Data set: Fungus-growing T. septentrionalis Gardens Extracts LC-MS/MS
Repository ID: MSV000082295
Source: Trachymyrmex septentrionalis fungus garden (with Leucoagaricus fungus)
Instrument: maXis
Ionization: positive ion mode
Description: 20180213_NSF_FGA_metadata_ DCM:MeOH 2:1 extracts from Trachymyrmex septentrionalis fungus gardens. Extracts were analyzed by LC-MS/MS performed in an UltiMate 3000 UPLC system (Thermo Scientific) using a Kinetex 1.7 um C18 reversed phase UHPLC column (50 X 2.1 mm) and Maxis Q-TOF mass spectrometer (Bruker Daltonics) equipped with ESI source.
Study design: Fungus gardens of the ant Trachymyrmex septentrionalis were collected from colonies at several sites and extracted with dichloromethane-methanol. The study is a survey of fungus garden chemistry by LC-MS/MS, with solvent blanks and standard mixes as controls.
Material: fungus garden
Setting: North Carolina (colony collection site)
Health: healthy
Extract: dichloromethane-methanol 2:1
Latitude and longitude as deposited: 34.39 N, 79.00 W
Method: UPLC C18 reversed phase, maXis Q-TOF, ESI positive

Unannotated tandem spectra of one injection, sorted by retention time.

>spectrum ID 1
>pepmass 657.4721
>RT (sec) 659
Peak m/z;Height
589.4813;100
590.4870;30
591.5027;30
325.2706;6
592.4894;6
655.4927;5
287.1911;4
//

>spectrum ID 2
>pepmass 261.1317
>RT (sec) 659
Peak m/z;Height
261.1327;100
192.8668;18
154.0694;15
202.8663;14
133.0712;12
173.1035;11
206.1180;11
248.9019;9
//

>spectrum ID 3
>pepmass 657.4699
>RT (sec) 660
Peak m/z;Height
589.4926;100
590.4850;41
589.4129;23
589.5731;19
590.3945;11
590.5339;11
591.5372;10
591.2913;9
590.3496;7
325.2881;7
299.2726;6
291.2734;6
465.3373;6
591.4815;6
591.6368;6
199.1234;5
590.6158;5
325.2587;5
//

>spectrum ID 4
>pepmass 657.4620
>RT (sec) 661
Peak m/z;Height
589.4846;100
590.4879;22
591.4965;18
325.2714;9
299.2575;6
434.2273;5
488.3044;5
321.2101;5
654.5477;5
641.4675;5
177.1025;5
292.2393;5
151.1138;4
524.2878;4
591.5947;4
655.6042;4
453.2103;4
178.0928;4
//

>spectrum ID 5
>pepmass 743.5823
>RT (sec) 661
Peak m/z;Height
743.5860;100
633.4290;10
633.3893;6
521.3126;4
699.4698;4
307.0759;3
741.0863;3
634.4405;3
589.4952;3
216.0967;3
699.4305;3
257.0657;3
700.4034;3
259.2527;3
201.0254;2
350.3913;2
389.6894;2
527.3668;2
//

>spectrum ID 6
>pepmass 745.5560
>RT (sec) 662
Peak m/z;Height
745.5517;100
743.5650;70
633.4321;41
743.4880;16
743.3889;13
743.3563;12
522.3475;9
633.4897;9
227.1209;9
521.3019;8
728.6757;8
701.3962;7
635.4221;6
175.0974;5
521.1622;5
639.5394;5
501.3312;5
635.2629;5
//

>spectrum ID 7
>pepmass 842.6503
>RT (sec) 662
Peak m/z;Height
730.5256;100
308.2262;71
840.6414;69
840.5200;64
305.2287;63
840.6913;58
488.2679;55
839.6527;54
257.0484;48
644.2499;47
285.3090;46
269.1347;43
325.2533;43
665.5186;43
730.3678;41
279.0807;40
730.6074;40
760.7206;40
//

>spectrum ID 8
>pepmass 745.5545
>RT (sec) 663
Peak m/z;Height
745.5488;100
743.5993;98
743.5486;62
409.1953;26
634.4245;20
633.4873;19
633.4167;15
101.1003;15
521.3168;15
725.3893;11
743.3382;11
389.2025;10
107.0893;9
635.5060;9
366.2822;8
679.4589;8
635.3811;8
635.4348;8
//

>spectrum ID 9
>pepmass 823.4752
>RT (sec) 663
Peak m/z;Height
823.4860;100
480.3252;19
150.1091;15
821.5523;15
636.2289;14
133.0953;14
165.0659;13
309.2477;12
299.0640;11
554.4121;11
338.1510;11
819.6060;9
168.1402;9
182.1902;9
322.1184;8
254.9790;8
435.3419;8
781.0925;8
//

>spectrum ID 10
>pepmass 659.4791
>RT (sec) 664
Peak m/z;Height
591.4607;100
591.5140;88
589.4620;28
589.5037;27
592.4619;25
590.4547;19
592.5309;16
590.5090;16
592.4222;13
181.0575;10
593.4781;10
156.9725;8
657.0083;8
643.5706;7
169.9932;7
308.1113;7
594.4598;7
327.2942;6
//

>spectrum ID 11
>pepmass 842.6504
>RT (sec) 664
Peak m/z;Height
728.5195;100
730.5242;83
840.6868;66
211.0922;44
840.6128;40
731.5298;38
839.6077;37
202.1284;36
220.0153;35
729.4280;35
618.4017;34
624.7465;33
485.1484;32
162.0686;32
604.4053;31
351.2587;28
769.8390;28
729.4745;26
//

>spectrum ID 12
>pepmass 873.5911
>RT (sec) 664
Peak m/z;Height
873.5867;100
871.5495;17
498.3351;16
871.6520;15
592.5167;15
248.9759;14
165.0838;13
149.1341;12
871.4809;12
173.1565;11
534.1168;11
325.0090;10
480.3368;10
368.2089;10
327.2997;9
723.6108;9
334.1674;9
870.6231;9
//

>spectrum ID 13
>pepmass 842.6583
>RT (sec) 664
Peak m/z;Height
731.4970;100
840.6539;74
729.5071;62
840.5730;61
730.4695;49
701.4499;43
728.4992;42
121.1063;41
785.5628;40
431.2922;39
589.4861;39
477.3222;39
723.4766;35
728.4317;35
697.4794;34
838.8594;30
834.4856;29
492.3287;29
//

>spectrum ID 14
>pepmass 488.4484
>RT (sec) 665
Peak m/z;Height
151.0721;100
152.0762;15
389.3297;14
347.2935;7
194.1298;7
153.0793;7
130.1620;6
390.3362;6
249.0952;6
349.9335;5
485.4715;5
486.3701;5
313.1771;5
390.3896;4
305.2446;4
371.2549;4
//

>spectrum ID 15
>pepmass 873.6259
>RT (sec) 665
Peak m/z;Height
462.2052;100
501.4411;93
292.0745;78
856.5940;77
224.0468;74
426.1897;73
263.1514;66
837.5544;64
871.6169;60
305.2519;58
725.5288;56
336.0794;53
710.2357;53
135.1162;48
321.0938;48
359.1390;47
640.5029;42
384.0472;39
//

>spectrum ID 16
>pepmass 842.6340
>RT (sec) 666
Peak m/z;Height
840.6333;100
176.0838;78
152.1058;74
179.0280;59
260.0282;58
484.3030;55
730.5818;51
477.3124;50
728.4953;50
730.5089;46
732.5215;46
197.0563;46
840.5718;46
734.5477;44
839.5966;44
148.0827;42
597.3132;42
803.0150;42
//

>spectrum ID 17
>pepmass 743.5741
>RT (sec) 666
Peak m/z;Height
743.5706;100
633.4528;27
241.0761;17
635.4330;11
521.3417;9
700.4133;9
635.4053;9
391.2772;8
276.0505;7
741.6909;7
291.1474;7
633.4061;7
634.4889;7
634.4456;6
702.4487;6
741.5327;6
656.6414;6
189.1408;6
//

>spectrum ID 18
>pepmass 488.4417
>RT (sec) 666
Peak m/z;Height
151.0731;100
389.3402;21
152.0720;15
390.3495;7
139.0682;7
361.3096;6
389.2710;6
331.1157;5
385.2141;5
387.3116;5
486.1258;4
486.3139;4
//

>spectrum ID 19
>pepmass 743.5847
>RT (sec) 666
Peak m/z;Height
743.5812;100
740.5178;40
633.4349;35
635.4449;28
740.1879;23
172.9865;18
699.4554;17
741.5604;15
291.0718;12
521.3094;11
741.2618;11
163.0316;11
700.4604;11
409.1775;11
399.2166;11
305.1664;11
328.2870;11
634.4547;11
//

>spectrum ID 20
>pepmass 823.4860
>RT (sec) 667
Peak m/z;Height
823.4793;100
820.6437;16
820.6034;15
239.1385;11
284.2276;8
469.2275;8
747.3525;8
821.5072;7
821.5482;7
129.0641;7
819.3746;6
710.0158;6
368.2638;6
657.5366;6
780.3256;6
467.2735;6
819.6492;6
819.6036;5
//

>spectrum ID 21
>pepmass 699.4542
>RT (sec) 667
Peak m/z;Height
699.4602;100
151.1087;20
184.9432;17
456.2585;17
591.4889;15
301.0991;15
409.2562;14
592.4793;14
306.1696;13
494.0701;13
591.3807;13
198.9997;12
529.3263;12
185.0524;12
591.4374;10
129.9674;10
406.3876;10
697.5321;9
//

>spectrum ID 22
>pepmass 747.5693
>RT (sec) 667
Peak m/z;Height
747.5762;100
635.4547;23
745.5561;11
636.4543;11
744.5985;7
634.4323;4
637.4545;4
523.3308;4
726.4993;3
633.4027;2
121.0930;2
743.5747;2
745.1268;2
524.3282;2
411.2019;2
505.2901;2
744.7933;2
592.4872;2
//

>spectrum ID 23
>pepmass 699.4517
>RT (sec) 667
Peak m/z;Height
697.4240;100
269.1659;88
601.4833;88
355.0584;87
584.2400;81
614.8890;77
419.2470;75
256.2012;73
675.4242;72
555.0048;68
531.3202;66
132.9809;65
362.6826;62
531.4205;62
615.4643;60
129.9881;59
505.3604;58
683.6272;51
//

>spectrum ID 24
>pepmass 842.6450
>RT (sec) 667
Peak m/z;Height
842.6514;100
840.6188;74
730.4857;14
207.1127;12
127.1467;12
697.4567;12
731.5635;11
431.1481;11
262.1125;11
477.3009;10
465.2421;10
390.2191;9
244.8490;9
720.5848;9
301.0626;9
376.1938;9
729.5212;8
299.1504;8
//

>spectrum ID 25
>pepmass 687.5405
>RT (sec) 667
Peak m/z;Height
687.5328;100
201.0355;37
251.0493;36
685.4276;36
616.4838;28
279.0715;23
686.0204;21
219.1727;18
295.1789;17
684.4569;17
561.2059;16
505.3257;16
489.4400;15
411.2777;14
685.5614;14
175.0181;14
273.1059;13
347.2938;13
//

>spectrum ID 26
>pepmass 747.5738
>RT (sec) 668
Peak m/z;Height
635.4277;100
745.5359;85
523.3358;43
636.4047;40
636.4390;39
633.3892;37
745.5926;35
743.6493;27
523.2932;26
634.3880;26
521.3230;26
615.5107;26
744.5928;25
743.5493;24
633.4355;24
743.5794;23
299.2231;22
705.4590;21
//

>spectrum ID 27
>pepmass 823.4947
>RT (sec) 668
Peak m/z;Height
101.0781;100
683.2587;77
764.1451;63
821.5688;62
379.1645;59
591.4620;58
765.5215;58
457.3341;54
821.0297;54
819.5878;53
589.4072;52
261.1148;49
819.7039;47
244.1856;46
574.4512;46
653.1804;45
759.4869;45
476.2634;45
//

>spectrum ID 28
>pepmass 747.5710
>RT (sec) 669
Peak m/z;Height
747.5728;100
745.5529;29
635.4460;13
633.3401;13
172.9746;10
744.5844;9
745.4774;9
154.9894;8
591.4956;8
634.4702;8
703.4444;7
713.5099;7
521.2772;7
219.1023;7
219.0058;6
464.3573;6
507.3366;5
590.4706;5
//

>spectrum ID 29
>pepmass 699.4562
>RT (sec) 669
Peak m/z;Height
586.8807;100
529.3154;99
205.9727;88
460.3658;86
695.6971;78
518.2280;75
208.2027;71
592.4903;71
126.0582;69
675.4619;69
697.5605;68
231.0515;66
525.8357;66
629.4746;64
696.5637;64
349.2587;62
405.3051;60
660.9427;57
//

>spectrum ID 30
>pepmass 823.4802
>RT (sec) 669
Peak m/z;Height
820.6196;100
168.0050;88
256.1222;88
117.0809;80
819.6143;66
765.9533;65
757.4236;64
481.3859;64
637.2252;62
327.1499;59
623.2595;59
251.1002;54
531.9994;54
133.1133;50
592.4966;48
757.4811;43
758.5424;43
185.1409;42
//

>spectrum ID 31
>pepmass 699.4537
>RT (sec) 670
Peak m/z;Height
699.4437;100
273.1923;7
163.1096;7
697.4345;6
297.0002;6
637.1099;6
300.2358;6
345.1053;5
629.3332;5
304.1906;5
141.1208;5
567.2805;5
555.4764;5
163.0204;5
591.4778;5
245.1205;5
326.2046;5
629.3812;5
//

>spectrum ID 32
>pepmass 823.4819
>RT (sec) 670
Peak m/z;Height
823.4778;100
448.1414;11
756.6298;11
323.0944;10
821.5660;10
794.8355;10
423.1349;9
757.4257;9
167.9897;9
309.2386;8
480.3622;8
327.2228;8
719.0704;7
655.3134;7
688.5352;7
819.2847;7
271.1353;7
689.5022;7
//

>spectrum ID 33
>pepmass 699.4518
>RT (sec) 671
Peak m/z;Height
278.0995;100
329.0937;94
529.4438;94
540.9564;91
697.4175;88
241.0441;82
241.1463;80
394.2932;80
434.9968;77
132.9906;72
135.0146;71
696.4903;66
629.3888;64
222.0706;63
447.2138;60
598.4401;60
632.3939;60
607.2316;58
//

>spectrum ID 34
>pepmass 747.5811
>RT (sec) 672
Peak m/z;Height
747.5822;100
745.5543;38
744.5961;12
635.4545;11
633.4425;11
743.5920;10
726.5165;8
635.4159;8
524.3568;7
523.2980;7
634.4537;6
592.4800;5
637.4406;5
725.1882;5
614.4641;5
573.4827;5
681.2907;4
253.1971;4
//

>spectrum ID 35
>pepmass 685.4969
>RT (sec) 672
Peak m/z;Height
617.4758;100
617.5647;61
682.5252;30
618.5651;28
619.5494;25
618.4792;23
615.4635;20
615.5870;19
614.4171;19
107.9633;17
505.3447;17
221.1581;16
617.4277;15
433.2200;15
506.3035;15
639.2760;15
377.2091;14
643.4840;14
//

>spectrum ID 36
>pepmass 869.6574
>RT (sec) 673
Peak m/z;Height
270.2307;100
797.4924;99
151.0871;91
184.0604;91
154.9969;84
286.1622;84
354.0760;81
868.1362;77
283.2094;76
642.5308;76
291.1203;73
373.1002;72
866.4389;72
867.8889;69
855.5585;67
523.3297;66
635.0237;63
791.5093;63
//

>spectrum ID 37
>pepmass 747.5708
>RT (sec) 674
Peak m/z;Height
747.5740;100
745.5560;98
635.4433;35
521.3022;31
633.4364;25
635.4854;15
633.3865;14
521.2717;14
634.4301;14
726.4907;12
635.4000;11
744.5884;11
682.9860;10
100.1095;9
265.0966;9
726.7991;9
680.4700;9
726.5313;9
//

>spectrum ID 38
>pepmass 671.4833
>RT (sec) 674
Peak m/z;Height
603.5028;100
604.5002;34
669.4210;12
671.4844;8
669.9532;8
293.1934;7
625.4876;7
355.1617;6
387.2481;6
485.2670;6
457.2280;6
334.9695;6
631.4382;6
366.0251;6
503.3022;5
201.1084;5
486.2825;5
603.2108;5
//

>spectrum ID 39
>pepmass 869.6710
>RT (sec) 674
Peak m/z;Height
335.2882;100
464.2248;95
271.1665;75
299.1166;75
167.9948;71
240.9865;69
253.0371;69
713.5223;67
585.0796;66
855.4398;66
431.2535;65
621.4059;62
851.1019;62
657.4630;57
637.1249;56
144.0865;52
792.4224;47
734.5055;42
//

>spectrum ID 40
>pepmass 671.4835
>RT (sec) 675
Peak m/z;Height
603.4899;100
604.4927;40
605.4892;14
603.5670;6
502.2624;5
211.1514;5
502.4445;4
402.0224;4
235.0372;4
669.9195;4
584.2780;4
175.0634;3
219.1752;3
301.2035;3
//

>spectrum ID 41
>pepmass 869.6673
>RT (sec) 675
Peak m/z;Height
869.6670;100
866.9198;27
865.5698;18
107.0486;15
341.3106;14
613.4377;13
283.2449;12
293.0976;12
373.0091;11
866.5699;11
284.2673;10
520.3916;10
651.3822;9
299.1289;9
469.1667;9
253.0546;8
642.5043;8
731.5083;8
//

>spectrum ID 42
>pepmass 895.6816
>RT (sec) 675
Peak m/z;Height
117.0658;100
236.0805;88
387.3085;84
893.4773;84
406.0309;78
226.9460;72
304.9761;72
664.9860;72
301.1958;71
892.4443;68
419.8410;63
107.0826;57
252.1265;54
418.9724;53
312.9840;52
516.1742;52
218.1667;51
581.3553;49
//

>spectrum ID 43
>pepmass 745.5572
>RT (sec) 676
Peak m/z;Height
745.5571;100
633.4351;37
101.0722;15
634.4442;13
193.1551;12
701.4560;12
743.5139;12
137.1320;11
634.5593;11
272.1305;10
595.4103;10
700.4454;9
575.2538;8
741.7308;8
542.3024;8
743.6911;7
726.1565;7
165.1014;7
//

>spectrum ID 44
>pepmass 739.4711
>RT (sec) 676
Peak m/z;Height
603.4920;100
700.4536;97
699.4551;81
604.4919;40
677.4708;20
678.4764;18
158.9682;11
735.5743;10
552.3150;10
405.0526;10
469.1853;10
737.2321;9
265.1163;9
351.3030;8
551.3145;8
189.1508;8
425.1955;8
575.4791;8
//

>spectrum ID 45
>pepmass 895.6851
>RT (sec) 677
Peak m/z;Height
895.6938;100
309.2813;5
423.1075;2
284.2681;2
169.1556;2
761.6121;2
823.5760;2
226.9377;2
217.1098;2
625.4054;2
135.1109;2
826.9346;1
703.2194;1
314.2079;1
187.1332;1
284.0683;1
737.2652;1
752.9474;1
//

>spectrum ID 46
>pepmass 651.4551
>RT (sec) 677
Peak m/z;Height
651.4510;100
313.2235;48
314.2006;33
383.2060;18
137.0588;16
314.2267;14
182.1769;13
295.2078;12
333.2534;12
159.0291;12
589.5571;11
408.1892;11
331.9550;10
138.0757;10
205.9670;9
349.2468;9
649.4188;9
215.0254;8
//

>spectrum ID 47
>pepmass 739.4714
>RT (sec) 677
Peak m/z;Height
699.4608;100
603.4907;83
699.4163;59
603.5331;50
700.4706;47
604.5135;30
736.4576;29
168.9952;19
368.3445;18
736.5388;16
591.5062;15
439.2057;15
680.4868;15
700.3849;14
701.4634;14
737.5147;13
604.4432;13
692.4939;13
//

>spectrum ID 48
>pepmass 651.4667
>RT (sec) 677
Peak m/z;Height
313.2094;100
383.2114;49
649.5479;23
361.2360;23
314.1938;18
315.2301;16
110.9735;16
372.0634;15
613.4581;14
565.9523;14
649.4543;14
167.9972;13
622.0649;13
132.0936;13
333.2324;12
450.3188;12
491.0268;11
649.3849;11
//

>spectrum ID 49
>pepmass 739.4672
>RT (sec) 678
Peak m/z;Height
699.4480;100
700.4563;45
603.5103;35
604.4883;19
691.4731;16
605.4705;16
692.4910;15
678.5042;12
677.4653;11
565.3561;10
259.1256;9
701.4606;9
676.3555;9
368.3063;9
314.2886;9
698.4246;8
276.1158;8
403.1583;8
//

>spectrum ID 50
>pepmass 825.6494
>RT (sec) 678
Peak m/z;Height
825.6438;100
823.4805;22
823.6116;14
243.9429;8
262.1622;8
823.1676;7
687.5378;7
597.3664;7
823.2163;7
822.8512;6
247.2499;6
775.4852;6
585.4908;6
423.3290;5
756.5462;5
611.4717;5
823.0559;5
599.5209;5
//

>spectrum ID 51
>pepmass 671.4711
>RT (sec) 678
Peak m/z;Height
603.4895;100
605.4962;63
606.5200;29
604.4789;26
669.4110;19
501.3090;18
606.4727;17
565.3761;17
172.0348;13
632.9467;12
502.4396;11
502.2946;11
623.1798;11
607.5231;10
373.0121;10
671.4642;9
573.5345;9
669.3159;9
//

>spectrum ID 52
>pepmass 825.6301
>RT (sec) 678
Peak m/z;Height
825.6340;100
823.4683;17
823.5305;9
169.1166;6
329.0370;5
439.2803;5
744.8635;5
172.9805;5
363.2475;5
541.9023;5
175.0281;5
219.0993;5
822.0349;4
821.5077;4
763.9275;4
709.4370;3
173.0711;3
800.4133;3
//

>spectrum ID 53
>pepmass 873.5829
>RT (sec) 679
Peak m/z;Height
152.0548;100
871.5775;83
653.4734;66
870.6040;60
798.0526;58
464.2052;56
672.5511;55
853.5870;53
223.0359;51
736.4531;51
158.9588;50
176.1148;50
303.1196;49
869.6685;49
857.6216;48
464.1624;47
776.4792;47
382.0966;46
//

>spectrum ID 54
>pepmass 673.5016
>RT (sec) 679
Peak m/z;Height
605.4993;100
606.5081;38
603.4879;31
607.5120;18
604.4811;11
605.4279;8
194.1956;8
631.4550;7
671.4414;7
611.0573;6
124.0832;6
605.1958;6
339.9093;6
580.2395;6
603.4080;6
363.1661;6
313.2316;6
115.9605;6
//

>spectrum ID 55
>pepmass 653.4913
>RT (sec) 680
Peak m/z;Height
313.2058;100
315.2259;58
651.4404;29
314.2066;22
385.2197;20
383.2013;14
361.1413;14
384.2028;14
428.2878;12
223.1065;10
593.4966;10
518.4299;10
219.0018;9
593.0757;9
275.8791;9
319.1071;9
362.2249;9
333.2256;8
//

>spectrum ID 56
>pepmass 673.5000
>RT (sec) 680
Peak m/z;Height
605.5233;100
606.5272;41
603.5010;34
607.5338;19
604.5028;15
670.9069;13
671.5156;11
602.7388;10
341.2622;9
654.4243;9
605.3865;8
670.5655;8
655.4070;8
654.3475;7
492.2718;7
669.9197;7
670.6152;6
196.9842;6
//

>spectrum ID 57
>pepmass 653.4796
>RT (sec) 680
Peak m/z;Height
653.4712;100
315.2302;60
313.2118;46
383.2128;29
316.2329;19
314.2143;19
363.2475;18
334.2509;11
385.2359;11
386.2292;7
651.4763;7
361.2433;7
287.2039;6
649.4108;6
401.2196;6
651.5372;6
234.1744;5
333.2536;5
//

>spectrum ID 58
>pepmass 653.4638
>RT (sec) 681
Peak m/z;Height
653.4693;100
315.2257;51
313.2020;42
383.2173;33
385.2322;24
363.2358;11
314.2147;10
333.2516;8
314.1649;6
207.1135;6
315.3142;6
651.4669;5
316.2243;5
335.2659;5
412.2465;5
228.9907;5
236.9767;5
493.2415;5
//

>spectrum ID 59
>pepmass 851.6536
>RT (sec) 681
Peak m/z;Height
851.6605;100
849.5751;4
299.9862;3
835.1483;3
713.4329;3
363.2498;3
390.1909;3
847.6307;3
429.9478;2
641.5417;2
165.1127;2
653.4791;2
820.9125;2
310.1553;2
849.1749;2
811.0172;2
522.1439;2
718.2106;2
//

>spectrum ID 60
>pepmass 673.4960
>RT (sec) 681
Peak m/z;Height
605.5118;100
603.4918;61
604.5024;25
606.5118;25
605.4518;16
669.9221;9
243.2025;8
671.5157;8
453.2029;7
632.9550;7
628.5101;7
576.4990;7
644.5952;6
151.0693;6
251.0493;6
301.2037;6
606.4462;6
635.1904;6
//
